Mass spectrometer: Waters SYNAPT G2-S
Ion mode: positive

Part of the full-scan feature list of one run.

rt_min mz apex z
2.20 284.110 4.9e2 -
2.22 162.055 2.4e3 -
2.22 215.103 1.2e3 -
2.22 435.127 9.8e2 -
2.22 308.103 9.5e2 -
2.22 133.064 8.6e2 -
2.22 248.089 8.1e2 -
2.22 181.086 8.0e2 -
2.22 310.146 7.8e2 -
2.22 135.030 7.8e2 -
2.22 196.096 6.7e2 -
2.22 309.111 6.3e2 -
2.22 613.180 6.0e2 -
2.22 335.100 5.5e2 -
2.22 214.107 5.3e2 -
2.22 163.087 5.3e2 -
2.22 170.128 4.9e2 -
2.24 226.082 2.7e3 1
2.24 170.092 2.4e3 -
2.24 257.095 2.1e3 -
2.24 202.107 1.5e3 -
2.24 233.092 1.5e3 -
2.24 216.122 1.3e3 -
2.24 246.022 1.1e3 -
2.24 187.180 1.0e3 -
2.24 289.123 9.7e2 -
2.24 134.027 7.8e2 -
2.24 187.108 7.8e2 -
2.24 164.107 7.2e2 -
2.24 239.105 6.9e2 -
2.24 267.100 6.9e2 -
2.24 251.114 6.2e2 -
2.24 163.059 6.1e2 -
2.24 242.102 5.4e2 -
2.24 230.101 5.0e2 -
2.24 142.122 4.9e2 -
2.25 130.086 2.5e3 -
2.25 383.111 2.1e3 -
2.25 350.123 1.3e3 -
2.25 116.107 1.1e3 -
2.25 115.075 8.8e2 -
2.25 326.037 8.6e2 -
2.25 312.130 7.9e2 -
2.25 319.126 7.9e2 -
2.25 130.050 6.3e2 -
2.25 143.118 6.0e2 -
2.25 229.155 5.8e2 -
2.25 226.107 5.3e2 -
2.25 228.123 5.1e2 -
2.25 157.097 5.0e2 -
2.25 226.180 4.8e2 -
2.27 152.057 2.3e3 -
2.27 190.061 1.5e3 -
2.27 123.044 1.0e3 -
2.27 238.092 8.0e2 -
2.27 164.070 6.0e2 -
2.29 232.154 2.0e3 -
2.29 378.148 1.4e3 -
2.29 194.081 1.3e3 -
2.29 835.237 1.1e3 -
2.29 437.162 1.0e3 -
2.29 174.091 1.0e3 -
2.29 109.101 6.5e2 -
2.29 250.143 6.2e2 -
2.29 121.039 6.2e2 -
2.29 131.087 6.0e2 -
2.29 240.102 5.8e2 -
2.29 121.101 5.5e2 -
2.29 217.098 5.1e2 -
2.31 259.096 1.8e3 1
2.31 283.127 1.7e3 1
2.31 122.024 1.5e3 -
2.31 687.199 1.5e3 -
2.31 120.044 1.2e3 -
2.31 200.091 1.1e3 -
2.31 128.070 7.3e2 -
2.31 279.093 7.3e2 -
2.31 355.069 7.0e2 -
2.31 201.127 6.1e2 -
2.31 136.039 5.9e2 -
2.31 127.061 5.7e2 -
2.31 269.113 5.7e2 -
2.31 165.055 4.8e2 -
2.32 301.139 2.4e3 -
2.32 273.075 1.7e3 -
2.32 226.038 1.2e3 -
2.32 355.048 9.6e2 -
2.32 174.055 8.2e2 -
2.32 258.097 7.5e2 -
2.32 287.146 7.2e2 -
2.32 281.148 6.6e2 -
2.32 198.043 5.6e2 -
2.32 223.096 5.0e2 -
2.34 136.075 1.1e3 -
2.34 110.035 8.0e2 -
2.34 197.007 7.3e2 -
2.34 229.097 6.9e2 -
2.34 281.051 6.7e2 -
2.34 190.143 6.0e2 -
2.34 245.095 5.8e2 -
2.36 834.237 2.4e3 -
2.36 218.138 2.1e3 -
2.36 237.148 9.8e2 -
2.36 141.066 7.8e2 -
2.36 449.106 7.6e2 -
2.36 178.025 7.6e2 -
2.36 112.075 7.2e2 -
2.36 688.196 6.3e2 -
2.36 221.080 6.1e2 -
2.36 513.095 5.9e2 -
2.36 213.123 5.8e2 -
2.36 105.069 5.0e2 -
2.37 154.086 1.6e3 -
2.37 138.091 1.1e3 -
2.37 314.091 1.0e3 -
2.37 181.033 8.8e2 -
2.37 204.068 8.4e2 -
2.37 263.139 8.2e2 -
2.37 186.058 7.8e2 -
2.37 253.153 7.1e2 -
2.37 111.091 6.1e2 -
2.37 187.072 5.5e2 -
2.37 231.112 5.0e2 -
2.39 836.234 6.5e2 -
2.39 190.107 5.3e2 -
2.41 238.106 6.9e2 -
2.41 147.091 5.5e2 -
2.41 254.102 5.3e2 -
2.41 324.154 5.2e2 -
2.41 374.249 5.1e2 -
2.43 686.199 2.8e3 -
2.43 394.149 1.5e3 -
2.43 137.071 1.2e3 -
2.43 137.060 9.4e2 -
2.43 300.143 8.7e2 -
2.43 257.030 7.2e2 -
2.43 154.097 7.1e2 -
2.43 146.081 6.3e2 -
2.43 424.195 5.0e2 -
2.45 282.133 1.8e3 -
2.45 368.167 9.7e2 -
2.45 210.148 8.9e2 -
2.45 125.071 7.7e2 -
2.45 160.043 7.4e2 -
2.45 218.118 6.8e2 -
2.45 731.181 6.2e2 -
2.45 191.142 4.9e2 -
2.47 633.180 2.8e3 1
2.47 160.075 2.5e3 -
2.47 799.737 1.6e3 2
2.47 791.724 7.5e2 2
2.47 355.046 7.2e2 -
2.47 140.107 6.7e2 -
2.49 791.224 2.0e3 1
2.49 720.715 1.6e3 2
2.49 641.692 6.6e2 -
2.51 712.202 9.1e2 2
2.51 231.141 5.1e2 -
2.51 133.031 5.1e2 -
2.52 493.279 1.5e3 -
2.52 186.075 9.6e2 -
2.52 476.140 7.3e2 -
2.52 318.097 7.0e2 -
2.56 239.139 1.2e3 1
2.56 314.091 8.0e2 -
2.56 299.159 7.1e2 -
2.56 116.107 5.5e2 -
2.57 174.091 8.2e2 -
2.59 134.096 1.7e3 1
2.59 230.138 1.7e3 -
2.59 179.070 8.7e2 -
2.59 283.126 8.2e2 -
2.59 212.127 7.0e2 -
2.59 267.133 5.1e2 -
2.63 833.239 2.6e3 -
2.63 835.239 1.6e3 -
2.63 761.222 1.3e3 -
2.63 238.143 6.1e2 -
2.63 240.159 4.9e2 -
2.64 179.118 2.2e3 -
2.64 149.107 2.0e3 -
2.64 113.023 1.3e3 -
2.64 151.086 1.3e3 -
2.64 207.113 7.0e2 -
2.64 279.091 5.9e2 -
2.66 808.750 1.1e3 2
2.66 178.088 1.0e3 -
2.66 493.165 6.7e2 -
2.66 158.096 5.6e2 -
2.68 234.148 1.7e3 -
2.68 233.127 8.2e2 -
2.68 156.065 7.9e2 -
2.68 309.143 6.4e2 -
2.68 163.112 5.8e2 -
2.68 110.060 5.5e2 -
2.68 339.075 4.9e2 -
2.69 186.112 2.1e3 -
2.69 729.230 1.5e3 2
2.69 255.133 1.1e3 -
2.69 633.182 1.0e3 -
